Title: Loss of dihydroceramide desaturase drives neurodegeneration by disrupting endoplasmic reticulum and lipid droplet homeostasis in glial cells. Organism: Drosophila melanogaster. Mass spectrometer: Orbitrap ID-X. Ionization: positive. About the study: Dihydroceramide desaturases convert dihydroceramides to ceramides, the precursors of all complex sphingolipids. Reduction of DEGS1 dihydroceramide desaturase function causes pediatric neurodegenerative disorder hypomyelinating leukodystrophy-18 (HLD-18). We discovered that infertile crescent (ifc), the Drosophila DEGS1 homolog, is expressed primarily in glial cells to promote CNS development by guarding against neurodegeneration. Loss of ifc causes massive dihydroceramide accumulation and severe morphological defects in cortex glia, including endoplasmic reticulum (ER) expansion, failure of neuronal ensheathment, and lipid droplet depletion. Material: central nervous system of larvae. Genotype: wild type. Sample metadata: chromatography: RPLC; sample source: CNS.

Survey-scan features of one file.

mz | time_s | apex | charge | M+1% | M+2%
956.721 | 602 | 8.0e4 | - | - | -
374.905 | 602 | 7.9e4 | 1 | 16 | -
460.258 | 602 | 7.8e4 | - | - | -
1292.683 | 602 | 6.8e4 | - | - | -
1314.665 | 602 | 6.0e4 | - | - | -
1132.684 | 602 | 5.4e4 | - | - | -
843.553 | 602 | 5.0e4 | 2 | 102 | -
604.793 | 602 | 4.8e4 | - | - | -
557.443 | 603 | 4.1e5 | 2 | 76 | -
764.606 | 603 | 2.0e5 | - | - | -
402.339 | 603 | 1.4e5 | - | - | -
781.577 | 603 | 8.8e4 | 1 | 53 | -
963.101 | 603 | 6.0e4 | 1 | 32 | -
819.570 | 603 | 5.7e4 | - | - | -
787.138 | 603 | 4.9e4 | - | - | -
915.557 | 603 | 4.8e4 | - | - | -
681.494 | 603 | 2.4e5 | 2 | 80 | -
377.346 | 603 | 1.1e5 | - | - | -
285.279 | 603 | 6.1e4 | - | - | -
321.129 | 603 | 5.1e4 | - | - | -
1344.954 | 603 | 5.0e4 | 1 | 82 | 40
664.399 | 603 | 4.8e4 | 2 | 79 | -
444.271 | 603 | 1.2e5 | - | - | -
431.909 | 603 | 1.1e5 | - | - | -
1276.717 | 603 | 6.3e4 | - | - | -
267.268 | 603 | 5.0e4 | - | - | -
764.792 | 604 | 2.2e5 | 1 | 6 | -
1138.701 | 604 | 7.4e4 | - | - | -
785.598 | 604 | 5.1e4 | - | - | -
787.658 | 605 | 2.1e5 | - | - | -
962.738 | 605 | 8.7e4 | - | - | -
786.662 | 605 | 5.8e4 | - | - | -
622.444 | 606 | 3.8e5 | 1 | 35 | 9
787.682 | 607 | 1.6e5 | - | - | -
783.663 | 607 | 1.4e5 | 1 | 50 | 13
801.674 | 607 | 5.2e4 | 1 | 40 | -
769.671 | 607 | 1.9e5 | - | - | -
953.516 | 607 | 9.5e4 | 1 | 51 | 16
511.255 | 607 | 6.3e4 | - | - | -
220.935 | 608 | 3.2e5 | - | - | -
